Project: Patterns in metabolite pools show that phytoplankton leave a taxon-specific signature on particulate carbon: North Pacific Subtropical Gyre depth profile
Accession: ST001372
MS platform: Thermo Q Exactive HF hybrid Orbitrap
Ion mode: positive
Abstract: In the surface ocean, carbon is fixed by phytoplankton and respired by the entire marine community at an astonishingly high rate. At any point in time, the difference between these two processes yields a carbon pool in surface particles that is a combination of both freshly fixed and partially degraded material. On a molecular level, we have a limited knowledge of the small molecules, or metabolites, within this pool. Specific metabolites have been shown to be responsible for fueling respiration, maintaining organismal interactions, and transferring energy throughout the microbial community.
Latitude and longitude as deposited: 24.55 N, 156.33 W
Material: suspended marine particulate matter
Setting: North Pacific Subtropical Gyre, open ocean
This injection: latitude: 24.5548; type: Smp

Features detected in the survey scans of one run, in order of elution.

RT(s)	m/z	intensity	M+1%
55	218.139	9.3e4	-
55	250.600	2.4e5	-
55	137.059	1.9e5	-
55	116.053	1.3e5	-
55	134.081	9.8e4	-
55	119.036	9.1e4	-
55	288.203	2.1e5	-
55	325.088	4.0e5	-
55	189.053	3.8e5	-
55	169.036	3.4e5	-
55	107.550	2.8e5	-
55	220.032	2.6e5	-
55	190.013	2.3e5	-
55	219.071	2.1e5	-
55	154.072	2.1e5	-
55	167.023	1.8e5	-
55	231.998	1.7e5	-
55	260.161	1.5e5	-
55	236.009	1.2e5	-
55	198.062	1.1e5	-
55	238.042	1.1e5	-
55	186.055	1.1e5	-
55	267.962	9.2e4	-
55	111.081	9.2e4	-
55	247.129	7.6e4	-
55	209.102	7.4e4	-
55	180.990	6.0e4	-
55	114.103	5.8e4	-
56	227.082	3.1e5	-
56	224.078	2.9e5	-
56	168.123	2.9e5	-
56	232.061	2.9e5	-
56	261.058	2.8e5	-
56	189.005	1.8e5	-
56	303.106	1.7e5	-
56	135.030	1.6e5	-
56	223.056	1.5e5	-
56	235.049	1.4e5	-
56	202.033	1.4e5	-
56	110.035	1.2e5	-
56	194.139	1.2e5	-
56	193.065	1.2e5	-
56	113.035	1.1e5	-
56	228.035	9.8e4	-
56	219.134	9.2e4	-
56	113.024	9.1e4	-
56	129.988	8.7e4	-
56	186.149	8.0e4	-
56	191.034	7.7e4	-
56	244.014	7.7e4	-
56	132.077	6.5e4	-
56	254.987	5.1e5	-
56	198.149	8.3e4	-
56	158.964	7.3e4	-
56	255.232	7.0e4	-
56	169.965	6.5e4	-
56	176.868	6.4e4	-
56	143.011	5.1e4	-
56	256.984	2.5e5	-
56	270.965	1.9e5	-
56	248.953	9.1e4	-
56	142.123	6.1e4	-
56	252.887	5.8e4	-
57	244.958	2.7e5	-
57	256.176	2.2e5	-
57	233.872	7.9e4	-
57	249.074	7.7e4	-
57	187.058	7.5e4	-
57	302.814	7.4e4	-
57	196.046	3.2e5	-
57	237.072	3.0e5	-
57	242.051	2.1e5	-
57	198.996	1.9e5	-
57	212.023	1.7e5	-
57	177.014	1.6e5	-
57	214.056	1.3e5	-
57	238.165	8.9e4	-
57	161.019	8.2e4	-
57	226.056	8.1e4	-
57	271.919	6.7e4	-
57	177.996	5.8e4	-
57	414.162	4.1e5	25
57	450.139	3.5e5	-
57	438.160	3.0e5	-
57	238.094	2.3e5	-
57	189.124	1.9e5	-
57	448.168	1.5e5	-
57	240.109	1.2e5	-
57	239.083	1.1e5	-
57	208.994	6.5e4	-
57	496.087	6.3e4	-
57	252.046	5.6e4	-
58	175.097	2.2e5	-
58	436.145	1.7e5	-
58	272.962	8.7e4	-
58	494.089	7.7e4	-
58	186.897	6.2e4	-
58	236.149	1.6e5	-
58	316.978	7.1e4	-
58	194.929	7.1e4	-
58	200.859	6.8e4	-
58	163.098	6.8e4	-
58	162.002	6.6e4	-
58	219.892	6.4e4	-
58	137.060	6.4e4	-
58	216.940	5.3e4	-
58	184.030	5.5e5	-
58	147.044	2.9e5	-
58	114.559	2.2e5	-
58	160.982	2.1e5	-
58	177.051	1.5e5	-
58	95.546	1.3e5	-
58	221.041	1.3e5	-
58	250.056	1.1e5	-
58	201.066	1.0e5	-
58	121.065	7.7e4	-
58	193.131	7.3e4	-
58	182.964	7.2e4	-
58	300.817	5.7e4	-
58	374.735	5.6e4	-
58	247.956	5.2e4	-
58	96.056	4.6e4	-
59	119.050	3.2e5	-
59	226.045	2.1e5	-
59	91.055	1.9e5	-
59	291.083	1.1e5	-
59	284.004	9.0e4	-
59	267.918	7.2e4	-
59	273.916	6.6e4	-
59	127.050	1.2e5	-
59	280.993	8.7e4	-
59	231.875	7.8e4	-
59	146.129	5.7e4	-
59	266.850	4.5e4	-
59	203.139	1.5e5	-
59	102.533	9.5e4	-
59	247.129	9.0e4	-
59	232.829	7.6e4	-
59	245.959	6.7e4	-
59	175.119	6.5e4	-
59	120.081	5.6e4	-
59	338.797	5.6e4	-
59	129.979	4.6e4	-
60	183.034	1.6e5	-
60	166.046	1.3e5	-
60	174.527	8.1e4	-
60	155.993	7.5e4	-
60	277.850	6.9e4	-
60	267.013	6.0e4	-
60	91.028	5.8e4	-
60	177.946	5.8e4	-
60	166.065	5.7e5	-
60	265.016	2.2e5	-
60	156.138	1.2e5	-
60	154.014	9.0e4	-
60	143.069	8.9e4	-
60	161.597	7.4e4	-
60	149.941	6.4e4	-
60	273.856	9.1e4	-
61	202.997	1.8e5	-
61	181.573	4.5e4	-
61	180.575	2.3e5	-
61	372.738	7.7e4	-
61	336.860	6.9e4	-
61	109.522	5.2e4	-
61	261.145	5.4e5	13
61	213.283	5.8e4	-
61	114.103	5.1e4	-
62	175.079	1.3e5	-
62	222.116	1.1e5	-
62	158.118	9.7e4	-
62	100.113	5.3e5	-
62	111.044	2.7e5	-
62	283.127	7.2e4	-
62	174.998	6.9e4	-
62	171.102	6.3e4	-
62	160.108	3.9e5	-
63	273.089	2.8e5	-
63	187.144	2.0e5	-
63	349.029	8.6e4	-
63	169.108	5.4e4	-
63	269.101	1.5e5	-
63	290.086	9.7e4	-
63	336.079	8.6e4	-
63	154.134	8.3e4	-
63	101.053	6.3e4	-
63	167.549	5.7e4	-
63	175.071	4.9e4	-
63	134.081	1.1e5	-
63	153.041	3.7e5	-
63	194.041	1.6e5	-
63	244.024	1.4e5	-
63	110.522	1.2e5	-
63	214.943	7.5e4	-
63	189.123	7.1e4	-
63	173.916	6.7e4	-
63	252.046	5.0e4	-
64	215.090	5.7e5	-
64	392.288	3.5e5	-
64	165.070	2.6e5	-
64	263.098	2.2e5	-
64	256.116	1.9e5	-
64	261.095	1.9e5	-
64	217.933	1.8e5	-
64	201.131	1.4e5	-
64	272.170	1.3e5	-
64	354.089	1.2e5	-
64	117.039	1.1e5	-
64	111.541	1.1e5	-
64	279.192	1.0e5	-
64	126.044	1.0e5	-
64	236.149	1.0e5	-
64	118.055	1.0e5	-
64	198.011	9.1e4	-
64	160.023	8.7e4	-
64	185.041	8.4e4	-
64	183.037	8.4e4	-
64	264.047	7.5e4	-
64	288.105	7.3e4	-
64	134.064	7.2e4	-
64	277.850	6.8e4	-
64	260.161	6.6e4	-
64	195.994	6.3e4	-
64	221.008	6.1e4	-
64	249.095	6.3e5	-
64	133.086	5.2e5	-
64	137.552	4.8e5	-
64	238.165	4.3e5	-
64	233.100	4.2e5	-
64	177.112	4.1e5	-
64	201.073	3.8e5	-
64	168.052	3.0e5	-
64	284.171	1.9e5	-
64	174.954	1.8e5	-
64	104.031	1.7e5	-
64	216.281	1.7e5	-
64	185.024	1.6e5	-
64	279.075	1.3e5	-
64	196.048	1.3e5	-
64	187.094	1.1e5	-
64	138.028	7.2e4	-
64	180.895	6.8e4	-
64	219.891	6.4e4	-
64	109.050	3.8e5	-
64	159.028	3.2e5	-
64	171.993	2.9e5	-
64	126.041	9.6e4	-
64	184.047	9.3e4	-
64	126.006	8.8e4	-
65	127.050	4.1e5	-
65	131.064	1.0e5	-
65	294.181	9.1e4	-
65	249.185	8.8e4	-
65	155.993	8.4e4	-
65	215.980	8.0e4	-
65	111.969	7.3e4	-
65	364.118	6.8e4	-
65	172.956	5.5e5	-
65	193.131	6.5e4	-
65	236.052	7.3e4	-
65	109.522	7.1e4	-
66	185.100	5.4e5	-
66	277.126	1.6e5	-
66	120.066	1.5e5	-
66	181.127	1.3e5	-
66	152.082	6.4e4	-
66	210.059	4.8e5	-
66	168.016	3.6e5	-
66	105.004	3.2e5	-
66	171.084	2.8e5	-
66	120.981	2.8e5	-
66	306.081	2.6e5	-
66	156.014	2.0e5	-
66	162.007	1.8e5	-
66	171.006	1.7e5	-
66	203.076	1.6e5	-
66	339.069	1.5e5	-
66	186.185	1.1e5	-
66	170.041	9.4e4	-
66	138.055	8.6e4	-
66	181.122	8.4e4	-
66	255.232	8.0e4	-
66	183.989	8.0e4	-
66	238.068	7.9e4	-
66	213.160	7.2e4	-
66	144.138	5.9e4	-
66	112.040	5.7e4	-
66	129.128	5.7e4	-
66	312.782	5.1e4	-
66	208.040	5.6e5	-
66	152.057	4.9e5	-
66	113.024	4.6e5	-
66	197.041	3.2e5	-
66	159.011	3.0e5	-
66	200.038	2.5e5	-
66	186.039	2.1e5	-
66	170.027	1.8e5	-
66	165.065	1.5e5	-
66	172.153	1.3e5	-
66	226.053	1.2e5	-
66	125.082	9.9e4	-
66	169.086	8.5e4	-
66	129.054	6.8e4	-
66	163.075	6.1e4	-
66	113.096	6.0e4	-
66	197.154	5.8e4	-
67	231.116	7.1e5	-
67	111.044	3.5e5	-
67	99.045	3.3e5	-
67	230.085	3.2e5	-
67	175.097	2.7e5	-
67	115.039	1.9e5	-
67	115.076	1.9e5	-
67	101.060	1.7e5	-
67	129.091	9.8e4	-
67	137.060	7.5e4	-
67	214.115	7.3e4	-
67	155.993	6.7e4	-
67	100.059	4.7e4	-
67	128.131	5.6e5	-
67	144.048	7.8e4	-
67	173.130	1.4e5	-
67	129.979	4.5e4	-
68	103.055	5.5e5	-
68	224.128	1.8e5	-
68	210.061	1.2e5	-
68	149.060	1.1e5	-
68	210.050	1.0e5	-
68	167.549	7.5e4	-
68	221.008	5.1e4	-
68	110.522	1.4e5	-
68	131.049	9.2e4	-
68	187.144	8.4e4	-
68	182.081	7.6e4	-
68	214.063	6.2e4	-
68	123.055	2.4e5	-
68	107.050	9.3e4	-
68	138.028	5.7e4	-
68	296.606	5.5e4	-
68	264.047	4.8e4	-
68	141.127	4.3e4	-
69	206.139	9.6e4	-
69	155.993	7.9e4	-
69	268.872	5.8e4	-
69	262.933	4.7e4	-
69	201.147	4.7e4	-
69	142.086	4.6e4	-
69	399.347	4.2e4	-
69	247.115	1.6e5	-
69	149.940	6.0e4	-
70	162.078	1.9e5	-
70	285.145	6.9e4	-
70	110.522	1.3e5	-
70	166.062	6.6e4	-
70	200.165	6.4e4	-
70	188.165	5.6e4	-
70	105.066	4.8e4	-
70	116.053	4.4e4	-
70	149.056	4.2e4	-
70	115.123	4.2e4	-
70	238.130	4.2e4	-
71	150.027	4.5e4	-
71	189.959	4.2e4	-
71	252.109	5.0e5	-
71	136.062	3.7e5	-
71	123.081	5.1e4	-
71	294.145	4.9e4	-
72	239.034	4.0e4	-
72	127.050	2.0e5	-
72	187.094	1.4e5	-
72	181.060	8.0e4	-
72	129.054	6.4e4	-
72	239.103	5.5e4	-
72	204.049	5.3e4	-
72	180.052	1.8e5	-
72	198.062	1.4e5	-
72	214.058	8.0e4	-
72	322.188	7.5e4	-
72	126.006	4.9e4	-
72	148.027	4.1e4	-
72	181.097	5.9e4	-
72	203.139	5.9e4	-
72	393.291	5.6e4	-
73	119.061	7.7e4	-
73	238.144	6.6e4	-
73	227.201	5.3e4	-
73	104.090	4.8e4	-
73	137.046	5.9e5	-
73	157.084	4.7e5	-
73	275.075	1.3e5	-
73	213.283	6.8e4	-
73	214.901	6.2e4	-
74	214.943	4.6e4	-
74	264.047	4.6e4	-
75	99.045	6.2e5	-
75	135.102	5.7e5	-
75	123.055	5.6e5	-
75	141.047	3.9e5	-
75	113.024	3.2e5	-
75	98.061	2.9e5	-
